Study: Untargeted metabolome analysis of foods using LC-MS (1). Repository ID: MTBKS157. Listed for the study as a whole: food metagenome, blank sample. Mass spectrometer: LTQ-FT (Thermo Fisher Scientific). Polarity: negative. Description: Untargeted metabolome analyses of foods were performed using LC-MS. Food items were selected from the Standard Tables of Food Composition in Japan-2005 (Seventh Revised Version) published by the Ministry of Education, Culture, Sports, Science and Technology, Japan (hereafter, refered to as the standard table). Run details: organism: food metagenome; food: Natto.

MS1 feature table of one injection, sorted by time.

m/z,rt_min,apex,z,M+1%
731.348,31.91,1.6e5,1,33
293.114,31.91,1.3e5,-,-
330.204,31.91,7.8e4,1,17
566.295,31.91,5.9e4,-,-
388.173,31.94,2.2e5,1,17
387.225,31.94,1.9e5,1,20
590.232,31.94,7.0e4,1,29
769.401,31.96,1.9e5,-,-
980.544,31.96,1.9e5,1,46
330.167,31.96,1.2e5,1,14
736.400,31.96,5.7e4,-,-
293.151,31.99,2.6e5,1,13
789.364,31.99,7.4e4,-,-
587.310,31.99,6.2e4,1,37
584.269,32.02,8.1e4,1,35
1161.495,32.02,6.7e4,-,-
733.390,32.02,6.2e4,-,-
653.257,32.02,5.7e4,1,34
359.099,32.04,7.2e4,1,20
566.247,32.04,6.3e4,1,32
815.307,32.04,6.1e4,-,-
433.140,32.04,6.0e4,1,24
962.460,32.04,5.9e4,1,47
490.252,32.07,2.8e5,1,19
470.226,32.07,1.2e5,1,21
614.280,32.07,8.0e4,1,25
861.289,32.07,7.0e4,-,-
702.368,32.10,7.3e4,-,-
789.206,32.10,5.8e4,-,-
677.264,32.13,1.6e5,1,18
697.389,32.13,1.4e5,1,27
729.331,32.13,8.0e4,1,32
511.289,32.13,7.6e4,-,-
629.326,32.15,2.8e5,1,22
926.460,32.15,2.5e5,1,35
429.236,32.15,1.1e5,-,-
564.231,32.15,1.1e5,-,-
813.400,32.15,1.0e5,-,-
849.339,32.15,9.8e4,1,33
529.242,32.18,2.6e5,1,31
560.221,32.18,1.1e5,1,30
833.453,32.21,9.7e4,1,44
372.214,32.21,7.0e4,-,-
836.416,32.23,3.0e5,1,32
1037.566,32.23,1.9e5,1,49
551.320,32.23,1.6e5,1,27
704.326,32.23,6.4e4,1,30
552.452,32.23,5.8e4,-,-
573.289,32.26,2.8e5,-,-
579.216,32.26,8.4e4,1,24
690.563,32.26,8.2e4,-,-
789.212,32.26,6.5e4,-,-
1125.521,32.28,2.6e5,1,47
545.295,32.28,2.4e5,1,20
748.365,32.28,1.2e5,1,46
265.120,32.28,7.6e4,-,-
625.357,32.28,7.1e4,1,21
415.220,32.28,6.6e4,1,22
789.195,32.28,5.7e4,-,-
690.548,32.31,8.2e4,-,-
852.391,32.31,6.8e4,1,51
427.256,32.31,6.6e4,-,-
920.377,32.31,5.9e4,1,43
429.199,32.34,8.3e4,1,24
421.173,32.34,7.3e4,1,28
676.315,32.34,7.2e4,-,-
574.293,32.34,6.7e4,-,-
997.485,32.37,1.5e5,1,49
576.253,32.37,1.2e5,1,19
529.300,32.37,6.6e4,1,33
1071.498,32.37,6.5e4,1,65
1308.557,32.39,9.8e4,1,58
874.454,32.39,8.9e4,1,42
1050.452,32.39,7.3e4,-,-
670.306,32.42,2.4e5,1,22
775.331,32.42,1.5e5,1,39
644.290,32.42,1.0e5,1,29
807.365,32.42,7.7e4,-,-
706.378,32.42,5.6e4,-,-
458.262,32.45,2.6e5,1,19
617.258,32.45,2.0e5,1,29
378.167,32.45,8.9e4,-,-
735.368,32.48,9.4e4,1,30
403.161,32.48,7.1e4,-,-
741.343,32.48,6.9e4,-,-
456.283,32.50,1.4e5,1,16
695.290,32.50,1.2e5,-,-
494.190,32.50,6.5e4,-,-
629.269,32.50,6.4e4,1,45
229.156,32.53,1.4e5,-,-
789.203,32.53,5.8e4,-,-
298.177,32.56,5.7e4,-,-
301.177,32.58,1.5e5,1,11
531.340,32.58,1.4e5,1,27
488.237,32.58,1.1e5,1,19
654.420,32.58,1.0e5,1,31
671.301,32.58,9.4e4,-,-
642.358,32.58,6.9e4,-,-
1051.435,32.61,9.9e4,-,-
613.820,32.61,7.3e4,-,-
796.338,32.64,3.1e5,1,33
484.278,32.67,1.3e5,1,26
732.332,32.67,1.2e5,1,40
1161.494,32.67,1.1e5,1,51
724.280,32.67,5.9e4,-,-
958.483,32.72,2.8e5,1,47
807.320,32.72,6.4e4,1,43
415.256,32.72,6.2e4,1,20
852.391,32.75,1.2e5,1,42
414.236,32.75,1.1e5,1,17
706.243,32.75,1.0e5,1,33
484.242,32.75,7.8e4,1,24
966.368,32.75,7.2e4,-,-
623.162,32.75,6.7e4,-,-
1076.495,32.78,2.7e5,1,44
293.114,32.78,2.3e5,1,14
389.073,32.78,1.7e5,1,19
921.361,32.78,8.8e4,1,52
847.334,32.78,6.1e4,1,37
582.137,32.80,1.2e5,-,-
261.128,32.83,1.0e5,-,-
613.833,32.83,7.9e4,-,-
947.531,32.86,2.2e5,1,39
767.384,32.86,1.3e5,1,28
931.537,32.86,1.3e5,1,49
863.342,32.86,9.3e4,1,32
680.363,32.86,8.0e4,1,36
684.321,32.86,6.4e4,-,-
472.241,32.89,2.5e5,1,20
429.236,32.89,9.1e4,1,19
328.188,32.89,6.5e4,-,-
781.338,32.89,5.7e4,-,-
956.434,32.92,2.1e5,1,40
637.248,32.92,8.2e4,1,36
380.146,32.92,7.0e4,-,-
314.209,32.92,6.6e4,-,-
802.375,32.94,1.3e5,1,38
690.566,32.94,8.7e4,-,-
613.838,32.94,8.5e4,-,-
789.215,32.94,6.4e4,-,-
455.251,32.94,6.2e4,1,26
560.221,32.94,6.1e4,-,-
663.300,32.97,9.1e4,1,29
769.447,32.97,7.8e4,1,42
1126.502,32.99,1.5e5,1,55
415.220,32.99,5.6e4,-,-
654.347,33.02,1.5e5,1,33
284.162,33.02,1.4e5,1,14
1075.512,33.02,8.7e4,-,-
674.337,33.02,6.4e4,-,-
789.364,33.05,1.4e5,1,37
429.199,33.05,1.2e5,1,21
852.391,33.08,9.2e4,1,44
1047.513,33.08,8.7e4,1,37
618.255,33.08,8.4e4,-,-
1308.557,33.08,8.3e4,1,65
1018.450,33.08,7.0e4,-,-
789.231,33.08,6.0e4,-,-
754.357,33.08,5.6e4,1,46
1237.520,33.11,2.9e5,1,57
544.299,33.11,1.1e5,1,20
728.361,33.11,9.7e4,1,33
621.325,33.13,8.1e4,1,30
613.846,33.13,7.4e4,-,-
613.857,33.13,6.0e4,-,-
831.401,33.16,2.5e5,1,40
672.300,33.16,1.3e5,1,37
599.305,33.16,1.3e5,1,24
550.216,33.16,1.0e5,-,-
504.320,33.16,8.2e4,1,24
403.161,33.16,7.6e4,-,-
543.242,33.18,2.0e5,-,-
997.487,33.18,1.9e5,1,54
813.400,33.18,1.9e5,1,38
344.219,33.18,1.4e5,1,19
887.393,33.18,1.2e5,1,52
760.338,33.18,6.7e4,-,-
541.300,33.21,2.2e5,1,30
1071.498,33.21,1.1e5,1,40
788.419,33.21,8.7e4,1,37
785.369,33.26,2.8e5,1,36
655.342,33.26,1.1e5,1,34
900.484,33.26,6.8e4,1,47
613.829,33.26,5.6e4,-,-
397.246,33.29,9.3e4,1,21
706.243,33.29,5.6e4,1,30
845.418,33.32,2.3e5,1,39
704.326,33.32,1.4e5,1,33
421.173,33.32,1.2e5,1,18
801.375,33.32,7.2e4,-,-
1048.497,33.32,6.4e4,1,57
741.343,33.35,1.6e5,1,26
485.237,33.35,9.9e4,1,17
371.194,33.35,7.6e4,-,-
444.178,33.35,6.8e4,1,21
440.252,33.35,5.8e4,-,-
355.067,33.37,1.8e5,1,15
401.241,33.37,9.4e4,1,20
713.396,33.37,9.0e4,-,-
836.417,33.40,3.1e5,1,38
494.190,33.40,8.2e4,-,-
735.368,33.43,2.5e5,1,38
486.257,33.43,2.2e5,1,21
671.301,33.43,1.6e5,1,25
371.194,33.43,1.1e5,1,13
844.434,33.43,8.3e4,-,-
690.579,33.43,8.2e4,-,-
612.300,33.43,7.9e4,1,27
1051.435,33.43,7.8e4,-,-
445.231,33.43,6.5e4,1,22
789.238,33.43,6.1e4,-,-
613.855,33.45,7.9e4,-,-
843.386,33.45,7.2e4,1,30
415.256,33.48,2.8e5,1,18
380.146,33.48,1.8e5,1,25
441.236,33.48,7.8e4,1,19
376.188,33.48,7.6e4,1,21
849.340,33.50,1.9e5,1,35
644.326,33.50,9.9e4,1,24
548.284,33.50,8.5e4,1,25
537.305,33.53,1.1e5,1,23
644.290,33.53,8.2e4,1,35
422.157,33.53,6.0e4,-,-
667.379,33.55,1.3e5,1,27
1161.494,33.55,1.0e5,1,52
729.331,33.55,9.9e4,1,40
920.377,33.55,9.0e4,-,-
1139.391,33.55,7.7e4,-,-
725.215,33.55,5.6e4,-,-
582.137,33.58,2.2e5,1,21
380.147,33.60,2.5e5,1,17
389.073,33.60,9.9e4,-,-
1001.493,33.60,7.2e4,1,36
857.370,33.60,5.8e4,1,39
623.162,33.63,1.7e5,1,30
935.428,33.63,1.2e5,-,-
915.542,33.66,1.6e5,1,53
793.338,33.66,1.6e5,1,30
1048.497,33.66,8.7e4,1,48
934.490,33.66,7.5e4,1,38
838.422,33.68,9.4e4,1,50
842.391,33.71,1.4e5,1,34
741.452,33.71,1.3e5,1,36
690.569,33.71,8.6e4,-,-
1125.520,33.74,1.4e5,1,26
542.247,33.74,1.2e5,-,-
599.305,33.74,1.0e5,-,-
869.475,33.74,6.7e4,-,-
472.242,33.77,2.4e5,1,22
400.246,33.77,2.1e5,1,19
801.376,33.79,1.2e5,1,38
1071.497,33.79,7.6e4,1,54
844.446,33.79,6.4e4,1,49
1044.586,33.79,6.3e4,1,57
1126.503,33.82,2.0e5,1,55
454.267,33.82,1.8e5,1,22
887.393,33.82,1.5e5,1,46
631.295,33.82,1.3e5,-,-
900.398,33.84,1.4e5,1,39
796.338,33.84,9.6e4,1,34
613.857,33.84,6.6e4,-,-
957.419,33.87,1.9e5,1,43
921.361,33.87,1.1e5,1,44
612.300,33.87,6.5e4,1,30
517.721,33.87,6.4e4,-,-
558.315,33.90,1.7e5,1,27
756.317,33.90,7.3e4,-,-
451.220,33.90,6.7e4,1,25
550.216,33.93,1.4e5,1,37
597.326,33.93,1.2e5,-,-
641.290,33.93,7.0e4,-,-
690.566,33.96,8.6e4,-,-
613.837,33.96,8.0e4,-,-
789.220,33.96,6.3e4,-,-
850.324,33.98,6.3e4,1,34
789.198,33.98,5.9e4,-,-
736.400,34.01,2.3e5,1,30
673.317,34.01,1.5e5,1,30
600.300,34.01,1.2e5,1,31
869.427,34.01,6.9e4,1,43
593.258,34.04,9.7e4,1,23
504.247,34.04,8.5e4,1,30
658.305,34.04,7.8e4,1,27
601.285,34.04,7.2e4,-,-
659.272,34.04,7.2e4,1,27
585.326,34.04,7.0e4,-,-
371.267,34.04,6.6e4,-,-
385.246,34.06,1.2e5,1,20
835.312,34.06,7.2e4,1,37
524.309,34.06,6.4e4,-,-
743.339,34.06,5.9e4,1,43
931.418,34.06,5.6e4,1,52
486.257,34.09,2.8e5,1,19
734.348,34.09,9.9e4,-,-
793.338,34.12,2.9e5,1,31
413.241,34.12,1.6e5,1,21
935.428,34.12,1.5e5,1,51
314.209,34.12,1.1e5,-,-
605.258,34.12,1.1e5,-,-
445.231,34.12,1.1e5,1,23
551.321,34.12,9.2e4,1,29
690.557,34.12,7.9e4,-,-
613.831,34.12,7.6e4,-,-
742.327,34.12,7.2e4,1,17
629.424,34.12,7.0e4,1,29
441.236,34.15,1.1e5,1,19
1005.503,34.17,2.3e5,-,-
520.278,34.17,9.5e4,-,-
699.311,34.17,6.1e4,-,-
842.391,34.20,1.4e5,1,33
542.247,34.20,1.0e5,-,-
814.360,34.20,7.8e4,1,44
1049.481,34.20,7.0e4,1,50
631.295,34.22,1.5e5,1,30
614.268,34.22,9.4e4,1,26
662.352,34.25,1.8e5,1,30
900.398,34.25,1.1e5,1,42
548.321,34.25,9.0e4,1,28
613.284,34.25,8.7e4,1,26
549.220,34.25,6.3e4,1,26
973.476,34.25,6.1e4,1,56
789.209,34.25,6.0e4,-,-
869.474,34.28,1.5e5,1,39
380.147,34.30,1.9e5,1,17
433.114,34.30,1.3e5,1,27
443.251,34.30,1.2e5,-,-
587.269,34.30,6.7e4,-,-
451.125,34.33,1.7e5,1,23
586.263,34.33,7.4e4,-,-
389.183,34.35,1.8e5,1,23
643.331,34.35,1.1e5,1,25
690.605,34.35,8.3e4,-,-
1025.433,34.35,7.8e4,-,-
243.051,34.35,6.7e4,-,-
789.260,34.35,6.1e4,-,-
507.246,34.38,1.3e5,-,-
673.317,34.38,7.3e4,-,-
1006.506,34.41,1.1e5,-,-
572.263,34.43,9.4e4,1,19
702.332,34.43,6.9e4,-,-
638.250,34.43,6.0e4,-,-
701.348,34.46,1.7e5,1,36
427.256,34.46,7.8e4,-,-
1147.515,34.46,6.4e4,-,-
789.238,34.46,5.9e4,-,-
332.162,34.46,5.9e4,-,-
303.062,34.49,1.7e5,1,15
835.312,34.49,9.5e4,1,43
885.397,34.49,7.6e4,1,41
690.587,34.49,7.5e4,-,-
659.272,34.49,7.4e4,1,36
1111.396,34.52,2.3e5,1,47
1233.543,34.52,2.3e5,1,66
686.373,34.52,1.1e5,1,24
569.367,34.52,6.2e4,-,-
855.496,34.52,6.1e4,1,50
587.287,34.54,2.4e5,1,22
793.846,34.54,1.7e5,2,69
600.300,34.54,1.4e5,1,25
690.578,34.54,8.5e4,-,-
593.258,34.54,7.5e4,1,32
662.309,34.54,7.1e4,1,19
605.258,34.57,2.1e5,1,28
706.243,34.57,7.6e4,1,32
586.285,34.57,6.4e4,-,-
551.320,34.60,2.0e5,1,27
504.247,34.60,1.8e5,1,22
528.268,34.60,1.3e5,1,28
457.267,34.60,5.8e4,-,-
316.188,34.63,8.8e4,1,19
814.360,34.63,7.8e4,1,52
942.455,34.63,6.3e4,1,46
931.418,34.65,7.2e4,1,42
690.557,34.68,7.9e4,-,-
742.327,34.68,7.9e4,1,37
613.830,34.68,6.8e4,-,-
357.215,34.70,1.0e5,-,-
771.499,34.70,9.2e4,1,28
912.496,34.70,6.2e4,-,-
552.472,34.70,5.6e4,-,-
400.246,34.73,1.2e5,1,16
613.284,34.73,8.2e4,1,29
613.839,34.73,7.8e4,-,-
786.499,34.73,6.7e4,-,-
614.268,34.76,7.4e4,1,33
422.193,34.76,6.4e4,-,-
586.264,34.79,1.1e5,-,-
613.872,34.79,8.5e4,-,-
1084.519,34.79,6.6e4,1,60
544.299,34.79,6.5e4,1,39
614.315,34.79,6.2e4,-,-
543.279,34.81,1.2e5,1,24
806.385,34.81,9.9e4,1,42
684.413,34.81,6.6e4,1,24
573.290,34.84,2.7e5,1,25
401.241,34.84,2.2e5,1,16
485.273,34.84,1.1e5,1,24
445.231,34.84,8.9e4,-,-
1112.398,34.84,8.4e4,1,52
837.437,34.84,7.4e4,1,40
